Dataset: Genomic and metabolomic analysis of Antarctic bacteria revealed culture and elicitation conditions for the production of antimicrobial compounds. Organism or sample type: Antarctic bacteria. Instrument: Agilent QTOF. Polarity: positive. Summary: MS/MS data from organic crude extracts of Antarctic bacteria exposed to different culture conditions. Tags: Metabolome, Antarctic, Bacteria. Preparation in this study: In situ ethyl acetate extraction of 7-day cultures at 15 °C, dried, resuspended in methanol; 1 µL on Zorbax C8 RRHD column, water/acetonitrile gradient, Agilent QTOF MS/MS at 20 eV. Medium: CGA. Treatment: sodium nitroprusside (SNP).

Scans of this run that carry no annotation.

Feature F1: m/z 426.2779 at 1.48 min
56.045 268
57.063 404
59.042 267
70.056 145
71.042 498
81.049 697
81.059 650
88.012 242
91.044 985
105.038 338
117.042 585
119.077 165
120.068 320
133.966 338
134.063 219
140.044 583
145.043 201
146.039 544
155.058 214
158.005 283
164.064 461
164.999 999
168.060 711
198.064 469
214.140 281
243.057 162
253.049 333
371.986 180

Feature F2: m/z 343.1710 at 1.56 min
54.036 201
55.048 658
67.049 331
77.026 321
79.042 999
81.057 638
87.037 472
90.033 663
105.057 697
116.039 566
117.027 217
117.052 595
119.038 589
121.072 306
128.836 212
131.031 250
143.053 275
145.079 432
146.051 568
184.088 240
185.027 287
206.066 266
206.951 373
217.054 234
227.063 401
229.047 345
244.057 236
286.080 180

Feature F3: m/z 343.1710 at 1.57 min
55.048 619
59.041 836
69.060 301
77.030 999
79.042 164
91.045 611
92.050 180
94.018 275
94.035 406
102.032 181
105.056 828
111.965 181
115.047 192
116.038 315
118.059 163
128.047 426
141.037 524
141.055 431
142.043 312
147.966 158
154.059 262
160.079 414
161.012 333
169.087 324
180.058 245
197.046 545
234.115 195
238.890 307

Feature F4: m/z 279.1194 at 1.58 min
53.033 215
55.046 134
55.927 436
59.040 372
66.040 42
77.033 211
81.957 479
82.945 257
89.026 97
91.044 999
93.044 99
103.040 140
117.063 71
120.075 84
153.053 488
154.061 225
157.051 345
163.037 230
193.044 402
251.026 216

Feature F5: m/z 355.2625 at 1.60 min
53.031 235
55.048 999
65.030 154
67.044 501
69.059 262
77.029 496
79.043 644
81.059 526
91.043 814
92.045 156
93.057 336
93.069 185
95.075 383
103.041 162
105.057 666
107.072 189
115.041 436
117.055 471
118.055 221
128.044 567
129.052 300
130.062 200
131.067 554
141.056 172
142.062 277
143.066 380
155.066 284
157.085 169

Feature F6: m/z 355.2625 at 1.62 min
55.048 624
55.973 142
59.042 263
65.031 209
67.045 529
69.061 368
77.030 514
79.045 999
80.045 156
81.061 401
85.050 212
85.064 130
91.044 859
93.061 431
104.043 143
105.058 465
106.063 155
117.052 171
128.046 528
130.058 239
131.068 187
141.055 284
142.062 168
143.064 203
157.084 184
168.049 215
169.082 146
185.104 169

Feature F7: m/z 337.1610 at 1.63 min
55.048 117
56.050 172
69.037 473
70.055 200
77.030 999
79.044 297
80.038 213
92.039 299
93.058 324
117.043 185
119.061 326
121.049 529
125.043 179
127.040 267
128.052 92
129.050 165
135.059 114
153.051 160
156.998 243
166.185 98
167.057 137
179.061 497
182.057 765
182.082 276
207.086 313
213.165 58
222.056 338
270.753 89

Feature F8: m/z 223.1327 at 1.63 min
51.017 550
52.020 61
53.032 77
55.011 202
55.048 118
56.052 64
63.015 47
65.031 203
66.034 39
77.029 999
78.037 63
79.045 130
81.032 32
81.060 47
89.026 51
91.045 207
94.058 39
106.052 40
115.036 103
121.050 42
127.040 53
128.045 46
179.049 84

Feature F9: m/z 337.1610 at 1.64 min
53.030 200
55.009 147
55.048 254
65.030 470
67.045 259
77.030 999
79.044 326
82.052 139
91.043 139
95.075 121
121.050 418
128.045 234
129.049 138
132.074 190
141.052 239
142.056 181
143.069 177
145.029 163
152.041 154
153.054 276
154.062 232
157.069 125
167.061 352
179.057 435
181.079 166
211.050 119
293.151 131
305.349 164

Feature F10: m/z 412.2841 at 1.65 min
55.048 775
67.047 591
68.050 194
69.061 215
76.029 218
77.029 671
79.045 551
81.060 311
91.044 999
93.060 435
95.075 392
105.058 697
115.041 228
117.055 229
119.073 342
128.048 203
129.053 192
130.060 170
141.054 235
142.061 286
143.068 304
145.084 344
155.068 332
156.075 335
159.096 179
169.080 246
170.089 278
183.095 201

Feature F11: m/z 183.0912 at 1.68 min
51.017 999
52.024 137
53.033 231
62.007 144
63.017 603
64.012 246
64.019 245
65.032 243
66.034 126
75.015 257
77.031 830
87.014 237
89.029 987
90.033 221
91.044 152
99.014 155
101.028 240
113.027 477
115.043 160
126.029 290
127.041 468
128.041 293
139.040 499
140.033 312
152.040 115
153.040 145
154.047 190
180.045 139

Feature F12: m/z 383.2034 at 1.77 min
54.028 673
57.027 999
58.059 154
60.978 171
71.038 851
72.043 126
74.992 339
81.061 636
85.017 218
98.992 157
101.007 257
103.042 283
129.054 575
198.009 207

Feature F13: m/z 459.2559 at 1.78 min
58.971 178
60.036 999
67.046 139
81.057 651
95.076 374
98.966 301
103.040 88
105.020 353
110.084 181
110.957 321
119.076 141
120.064 498
135.942 31
137.063 165
144.059 716
146.047 321
156.053 197
160.083 386
187.079 165
193.047 469
212.074 155
221.079 133
243.066 63
294.075 211
313.027 157

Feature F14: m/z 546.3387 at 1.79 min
67.048 221
79.044 295
83.075 481
91.044 550
97.086 460
105.055 526
109.093 442
111.068 568
120.067 120
125.032 346
140.052 367
146.048 358
148.984 999
149.025 187
161.074 394
169.893 268
170.063 108
172.095 98
208.053 400
289.146 49
290.044 178
324.670 144
388.223 247

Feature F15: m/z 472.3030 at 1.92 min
54.989 846
83.025 464
84.019 664
86.072 692
113.058 846
167.083 51
169.094 323
221.135 336
295.134 999
356.307 189
444.358 406

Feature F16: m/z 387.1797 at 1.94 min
77.013 543
79.029 306
91.032 97
93.048 32
103.035 179
105.051 999
106.054 44

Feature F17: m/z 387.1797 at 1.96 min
51.016 34
55.051 35
77.030 504
78.032 51
79.045 376
80.048 36
91.043 75
103.042 184
105.059 999
106.061 143

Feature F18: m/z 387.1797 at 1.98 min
77.030 432
79.046 422
80.048 37
88.012 54
91.043 73
103.042 220
105.058 999
106.059 48

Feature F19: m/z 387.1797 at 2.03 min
51.017 49
56.960 43
65.032 60
77.031 531
79.045 457
80.052 46
91.045 70
103.042 255
104.045 39
105.059 999
106.060 84

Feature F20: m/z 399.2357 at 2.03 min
55.045 652
70.056 434
77.028 999
79.044 612
95.076 258
107.037 744
121.058 401
154.043 348
222.066 185
224.235 43

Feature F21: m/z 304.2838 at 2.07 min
53.033 306
55.049 338
56.043 999
57.065 762
58.058 347
60.039 221
74.050 376
85.094 142
88.063 35
89.071 94
91.043 94
118.079 73
141.060 138
154.048 83
246.237 60
252.060 199

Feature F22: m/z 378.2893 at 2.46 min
55.053 428
56.056 46
77.038 60
80.047 90
81.068 62
83.085 47
90.033 69
92.048 177
93.057 214
106.053 84
107.060 386
108.068 54
118.050 58
119.059 142
120.079 55
129.046 48
131.070 53
132.073 46
167.072 987
168.078 412
169.085 165
170.091 49
183.096 92
184.096 999
185.102 57
195.090 140
197.092 95
210.099 124

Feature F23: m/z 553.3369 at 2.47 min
55.064 105
57.080 999
58.072 73
58.082 133
70.076 426
71.098 153
74.034 65
74.068 77
75.057 68
79.069 44
81.084 54
85.116 220
86.117 127
88.093 222
96.102 94
102.110 63
105.087 44
121.128 97
143.129 116
144.034 51
168.199 42
199.793 41
270.332 49
271.329 40
283.306 46
287.166 36
298.372 54
328.241 58

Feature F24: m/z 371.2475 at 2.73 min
156.079 31
157.087 134
158.094 60
182.093 80
184.111 160
325.167 115
326.171 52
339.185 999
340.188 273
341.187 42

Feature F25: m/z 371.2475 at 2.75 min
77.039 54
157.087 181
158.097 92
182.095 117
183.104 39
184.110 110
198.122 32
323.153 38
324.160 43
325.163 124
326.171 69
339.185 999
340.186 326
341.187 59
355.210 43
